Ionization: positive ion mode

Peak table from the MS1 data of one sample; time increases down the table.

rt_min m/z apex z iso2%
3.20 141.963 4.3e1 - -
3.21 111.025 2.4e1 - -
3.22 483.056 6.5e1 - -
3.22 353.094 4.9e1 - -
3.22 207.068 3.2e1 - -
3.22 443.026 2.5e1 - -
3.23 420.155 1.8e1 - -
3.25 166.090 2.1e1 - -
3.26 186.961 3.7e1 - -
3.28 743.210 4.8e1 1 -
3.28 158.006 2.3e1 - -
3.29 494.173 2.4e1 - -
3.31 277.125 4.6e1 - -
3.31 513.063 3.6e1 - -
3.33 195.069 1.9e1 - -
3.33 375.232 1.8e1 - -
3.34 261.155 4.7e1 - -
3.34 727.216 3.8e1 1 -
3.34 186.963 3.1e1 - -
3.35 158.008 2.2e1 - -
3.36 209.161 3.3e1 - -
3.37 581.153 4.8e1 - -
3.37 190.058 2.7e1 - -
3.37 145.088 2.3e1 - -
3.38 113.967 6.2e1 - -
3.38 525.250 1.9e1 - -
3.38 114.093 1.8e1 - -
3.38 182.973 1.8e1 - -
3.40 551.926 4.8e1 3 -
3.40 112.018 1.6e1 - -
3.41 552.584 2.0e1 - -
3.42 147.047 4.8e1 - -
3.42 158.005 2.2e1 - -
3.48 197.087 3.6e1 - -
3.51 612.170 7.2e1 - -
3.52 391.206 2.5e1 - -
3.52 111.985 2.2e1 - -
3.52 341.141 1.6e1 - -
3.55 334.038 6.6e1 - -
3.55 117.094 5.6e1 - -
3.56 743.209 5.9e1 - -
3.56 233.986 3.1e1 - -
3.58 295.131 5.0e1 - -
3.58 437.182 2.8e1 - -
3.59 293.124 3.9e1 - -
3.59 634.072 5.1e1 - -
3.59 437.189 2.8e1 - -
3.59 924.628 2.3e1 - -
3.60 1217.226 2.7e1 - -
3.60 676.081 1.8e1 - -
3.61 680.080 5.0e1 - -
3.61 597.143 3.6e1 - -
3.61 603.133 3.6e1 - -
3.61 585.175 3.0e1 - -
3.62 693.085 5.0e1 - -
3.65 728.234 4.3e1 - -
3.65 382.248 1.8e1 - -
3.66 295.173 4.7e1 - -
3.66 520.040 1.8e1 - -
3.67 444.218 4.8e1 - -
3.68 293.119 5.1e1 - -
3.68 209.161 2.9e1 - -
3.68 479.090 2.6e1 - -
3.69 147.047 3.8e1 - -
3.70 457.117 2.1e1 - -
3.70 263.147 4.4e1 - -
3.71 401.162 7.1e1 - -
3.71 743.203 7.1e1 - -
3.71 243.051 4.8e1 - -
3.73 186.959 2.8e1 - -
3.74 130.972 4.7e1 - -
3.74 158.005 2.2e1 - -
3.75 128.955 4.7e1 - -
3.76 186.964 3.7e1 - -
3.76 667.866 2.8e1 - -
3.77 111.021 3.6e1 - -
3.78 452.171 4.7e1 - -
3.79 565.152 2.4e1 - -
3.80 607.114 1.7e1 - -
3.81 680.075 7.6e1 - -
3.81 1743.457 6.8e1 - -
3.81 608.613 6.0e1 - -
3.81 603.136 5.1e1 - -
3.81 338.551 3.9e1 - -
3.81 1795.386 3.6e1 - -
3.81 1217.238 3.3e1 - -
3.81 676.100 3.3e1 - -
3.81 1164.315 3.1e1 - -
3.81 318.209 2.8e1 - -
3.81 339.552 1.9e1 - -
3.81 1218.215 1.7e1 - -
3.81 293.121 1.6e1 - -
3.82 675.095 2.9e1 - -
3.83 473.263 2.8e1 - -
3.84 431.271 2.0e1 - -
3.84 724.072 2.0e1 - -
3.85 629.141 1.6e1 - -
3.86 607.610 7.1e1 - -
3.86 597.152 6.9e1 - -
3.86 1216.220 6.2e1 - -
3.86 141.963 2.8e1 - -
3.86 1796.365 2.3e1 - -
3.86 1797.409 1.6e1 - -
3.86 302.207 3.0e1 - -
3.86 1164.292 3.0e1 - -
3.86 605.110 1.7e1 - -
3.87 600.118 7.5e1 - -
3.87 1199.232 6.4e1 - -
3.87 246.192 3.6e1 - -
3.87 599.608 2.9e1 - -
3.87 600.623 2.6e1 - -
3.87 1778.377 2.1e1 - -
3.88 593.132 2.0e1 - -
3.88 359.225 1.9e1 - -
3.88 773.209 1.7e1 - -
3.89 618.074 4.2e1 - -
3.89 341.142 3.5e1 - -
3.90 723.095 6.9e1 - -
3.91 458.232 4.9e1 - -
3.91 1175.299 3.6e1 - -
3.91 1230.213 2.4e1 - -
3.91 158.011 1.8e1 - -
3.92 434.273 1.8e1 - -
3.92 667.103 6.0e1 - -
3.92 649.123 3.4e1 - -
3.92 442.137 1.9e1 - -
3.92 1244.288 1.8e1 - -
3.93 625.161 3.3e1 - -
3.93 333.044 3.1e1 - -
3.93 662.081 2.3e1 1 -
3.93 1279.252 2.1e1 - -
3.94 447.095 3.4e1 - -
3.95 633.148 3.9e1 - -
3.95 545.039 3.8e1 - -
3.96 186.965 2.7e1 - -
3.97 141.963 3.4e1 - -
3.97 349.146 2.0e1 - -
3.98 175.153 6.2e1 - -
3.99 557.270 2.0e1 - -
3.99 635.305 2.0e1 - -
4.01 207.145 4.7e1 - -
4.01 632.303 3.5e1 - -
4.03 191.148 6.2e1 - -
4.03 128.952 3.3e1 - -
4.03 263.145 3.2e1 - -
4.03 227.176 3.1e1 - -
4.03 442.139 5.1e1 - -
4.03 186.961 4.4e1 - -
4.04 272.118 5.4e1 - -
4.05 665.085 4.9e1 - -
4.05 603.118 2.9e1 - -
4.05 330.556 2.6e1 - -
4.06 548.163 5.9e1 - -
4.06 451.130 5.2e1 - -
4.06 587.144 4.4e1 - -
4.08 1070.127 6.8e1 - -
4.08 732.065 6.2e1 - -
4.08 436.021 4.3e1 - -
4.09 293.072 5.4e1 - -
4.09 481.984 2.4e1 - -
4.09 728.048 1.6e1 - -
4.10 640.277 2.5e1 - -
4.11 841.099 6.3e1 - -
4.12 503.034 3.4e1 - -
4.12 465.112 2.5e1 - -
4.13 447.095 7.0e1 - -
4.13 452.123 6.7e1 - -
4.13 481.099 3.9e1 - -
4.13 151.043 3.6e1 - -
4.14 883.411 1.9e1 - -
4.14 589.616 1.8e1 - -
4.14 1067.192 3.0e1 - -
4.14 588.147 1.7e1 - -
4.15 610.281 6.0e1 - -
4.15 619.082 5.8e1 - -
4.15 330.552 3.1e1 - -
4.15 603.117 2.9e1 - -
4.15 141.057 2.0e1 - -
4.15 593.611 1.8e1 - -
4.16 1185.220 5.7e1 - -
4.16 591.617 4.3e1 - -
4.16 1151.299 4.1e1 - -
4.16 618.575 2.0e1 - -
4.17 1747.384 5.9e1 1 -
4.17 587.146 4.9e1 - -
4.17 445.116 3.5e1 - -
4.17 659.107 3.2e1 - -
4.17 900.668 2.4e1 - -
4.17 900.146 1.8e1 - -
4.18 664.079 6.8e1 1 -
4.19 340.074 3.8e1 - -
4.19 581.163 3.2e1 - -
4.21 598.189 4.2e1 - -
4.21 141.964 3.6e1 - -
4.22 186.959 3.4e1 - -
4.22 635.235 3.0e1 - -
4.23 177.058 2.8e1 - -
4.24 113.965 4.3e1 1 -
4.25 237.195 5.2e1 - -
4.25 481.140 2.0e1 - -
4.25 463.128 1.7e1 - -
4.26 235.557 6.2e1 - -
4.27 596.403 7.2e1 - -
4.28 595.407 4.2e1 - -
4.28 435.127 4.0e1 - -
4.29 599.180 6.4e1 - -
4.29 1211.334 3.5e1 - -
4.29 1213.294 3.2e1 - -
4.29 646.100 2.0e1 - -
4.30 690.113 2.2e1 - -
4.30 346.246 1.8e1 - -
4.30 651.089 6.1e1 - -
4.30 617.154 6.0e1 1 -
4.30 536.240 4.2e1 - -
4.30 325.049 2.9e1 - -
4.31 633.129 3.0e1 1 -
4.32 621.626 2.7e1 - -
4.33 666.215 2.6e1 - -
4.34 610.279 2.9e1 - -
4.34 111.984 1.9e1 - -
4.35 815.237 6.5e1 - -
4.35 593.166 3.7e1 - -
4.35 817.230 1.9e1 - -
4.35 579.182 4.8e1 - -
4.35 141.963 3.3e1 - -
4.36 612.173 2.9e1 - -
4.38 105.035 5.6e1 - -
4.38 536.231 4.4e1 - -
4.38 664.080 3.1e1 - -
4.39 518.226 3.9e1 - -
4.39 406.065 3.7e1 - -
4.39 542.208 3.1e1 - -
4.39 407.066 2.7e1 - -
4.40 771.207 6.5e1 - -
4.41 1381.383 6.4e1 1 -
4.41 1434.298 4.3e1 - -
4.41 840.143 2.4e1 - -
4.41 663.140 2.7e1 - -
4.42 1249.353 7.5e1 - -
4.42 625.550 5.5e1 - -
4.42 1874.525 4.4e1 - -
4.42 841.126 3.5e1 - -
4.42 801.195 3.4e1 1 -
4.42 1464.309 3.3e1 - -
4.42 651.628 1.9e1 2 -
4.43 219.104 6.1e1 - -
4.43 649.160 2.4e1 - -
4.44 647.169 5.0e1 - -
4.45 518.232 1.6e1 - -
4.46 580.177 3.4e1 - -
4.46 340.061 2.6e1 - -
4.46 918.370 1.9e1 - -
4.46 804.437 3.1e1 - -
4.46 339.078 2.6e1 - -
4.46 235.182 2.5e1 - -
4.46 209.085 2.1e1 - -
4.46 805.111 2.1e1 - -
4.46 804.759 2.0e1 - -
4.46 112.019 1.7e1 - -
4.47 611.170 6.2e1 - -
4.47 249.119 3.2e1 - -
4.47 918.388 2.0e1 - -
4.48 737.412 3.9e1 - -
4.49 496.226 6.0e1 - -
4.49 577.156 5.5e1 1 -
4.49 186.962 3.4e1 - -
4.49 339.082 2.2e1 - -
4.49 111.987 2.1e1 - -
4.51 536.229 4.4e1 - -
4.51 514.903 2.6e1 3 -
4.52 715.144 6.9e1 - -
4.53 597.181 4.7e1 - -
4.53 128.954 4.7e1 - -
4.53 627.186 4.1e1 - -
4.53 699.145 2.4e1 - -
4.53 717.163 1.7e1 - -
4.57 496.224 6.2e1 - -
4.57 415.103 5.3e1 - -
4.57 772.027 1.7e1 - -
4.57 480.222 2.6e1 - -
4.57 632.342 2.3e1 - -
4.58 579.185 4.2e1 - -
4.59 302.212 6.2e1 - -
4.60 169.982 1.7e1 - -
4.61 186.958 3.3e1 - -
4.62 378.101 4.3e1 - -
4.62 370.249 4.2e1 - -
4.62 578.157 2.3e1 - -
4.63 356.232 4.7e1 - -
4.63 607.177 1.9e1 - -
4.65 543.188 5.9e1 - -
4.65 324.142 5.3e1 - -
4.65 359.149 5.0e1 - -
4.65 640.173 3.4e1 - -
4.65 193.091 2.8e1 - -
4.65 485.186 1.6e1 - -
4.66 594.154 7.1e1 - -
4.66 137.063 7.0e1 - -
4.68 895.113 2.3e1 - -
4.68 318.185 3.2e1 - -
4.68 375.013 3.1e1 - -
4.68 289.988 2.8e1 - -
4.68 597.173 2.3e1 - -
4.68 561.179 2.1e1 - -
4.68 209.088 1.5e1 - -
4.69 287.134 2.9e1 - -
4.69 545.201 2.1e1 - -
4.73 544.064 6.4e1 - -
4.73 735.907 2.6e1 - -
4.74 899.232 2.2e1 - -
4.74 831.236 5.1e1 - -
4.74 141.963 3.3e1 - -
4.74 158.006 2.5e1 - -
4.74 963.272 2.1e1 - -
4.74 927.214 2.1e1 - -
4.75 698.730 1.6e1 - -
4.79 596.172 4.4e1 - -
4.79 111.989 1.5e1 - -
4.81 578.167 5.2e1 - -
4.81 113.965 4.3e1 - -
4.83 758.031 4.6e1 - -
4.83 758.694 4.2e1 - -
4.83 607.180 1.7e1 - -
4.84 854.139 5.4e1 - -
4.84 678.098 2.3e1 - -
4.84 679.095 1.8e1 - -
4.85 805.232 7.2e1 - -
4.85 177.060 5.8e1 - -
4.85 1625.344 3.2e1 - -
4.85 1574.447 1.7e1 - -
4.85 1624.382 2.4e1 - -
4.86 795.140 6.6e1 1 -
4.86 1481.408 3.4e1 - -
4.86 782.673 3.4e1 1 -
4.86 813.181 2.8e1 1 -
4.87 824.142 7.5e1 - -
4.87 1565.334 5.3e1 - -
4.87 211.140 2.6e1 - -
4.87 1535.355 2.5e1 - -
4.87 914.122 1.9e1 - -
4.87 799.666 1.9e1 - -
4.88 770.202 6.9e1 - -
4.88 648.086 4.2e1 - -
4.89 1594.360 5.6e1 1 71
4.89 793.201 5.5e1 - -
4.89 797.673 5.5e1 2 -
4.89 824.638 2.1e1 - -
4.90 413.070 4.1e1 - -
4.90 809.162 3.4e1 - -
4.90 649.085 3.0e1 - -
4.90 787.201 2.0e1 - -
4.91 625.175 5.3e1 - -
4.91 596.173 3.9e1 - -
4.92 463.127 7.3e1 - -
4.95 225.082 2.6e1 - -
4.95 384.194 2.0e1 - -
4.96 207.069 5.1e1 - -
4.96 169.979 1.8e1 - -
4.96 393.214 1.8e1 - -
4.97 110.020 2.2e1 - -
4.97 219.109 1.9e1 - -
4.98 673.191 2.2e1 - -
4.99 158.006 2.6e1 - -
4.99 803.216 2.1e1 - -
5.00 112.017 2.1e1 - -
5.01 624.283 7.1e1 - -
5.02 510.235 6.2e1 - -
5.04 569.322 6.4e1 2 -
5.04 493.139 5.0e1 - -
5.04 702.180 3.2e1 - -
5.04 1330.306 2.6e1 - -
5.04 210.164 1.6e1 - -
5.05 655.191 7.3e1 - -
5.05 540.245 2.3e1 - -
5.05 534.212 1.8e1 - -
5.06 331.087 3.1e1 - -
5.07 596.280 3.9e1 - -
5.07 589.196 2.3e1 - -
5.08 130.971 5.6e1 - -
5.08 559.159 2.3e1 - -
5.09 339.076 2.0e1 - -
5.09 597.189 1.7e1 - -
5.11 307.107 6.7e1 - -
5.11 442.235 6.5e1 - -
5.11 447.187 6.1e1 - -
5.11 425.211 3.6e1 - -
5.11 127.041 3.0e1 - -
5.12 318.044 4.6e1 - -
5.12 594.280 7.5e1 - -
5.12 141.964 4.5e1 - -
5.12 351.078 2.9e1 - -
5.13 569.190 6.3e1 - -
5.13 552.265 6.1e1 - -
5.13 795.134 4.5e1 - -
5.14 133.108 4.4e1 - -
5.14 551.170 1.7e1 - -
5.16 393.209 5.3e1 - -
5.16 112.959 1.6e1 - -
5.18 588.331 5.8e1 - -
5.18 655.189 4.5e1 - -
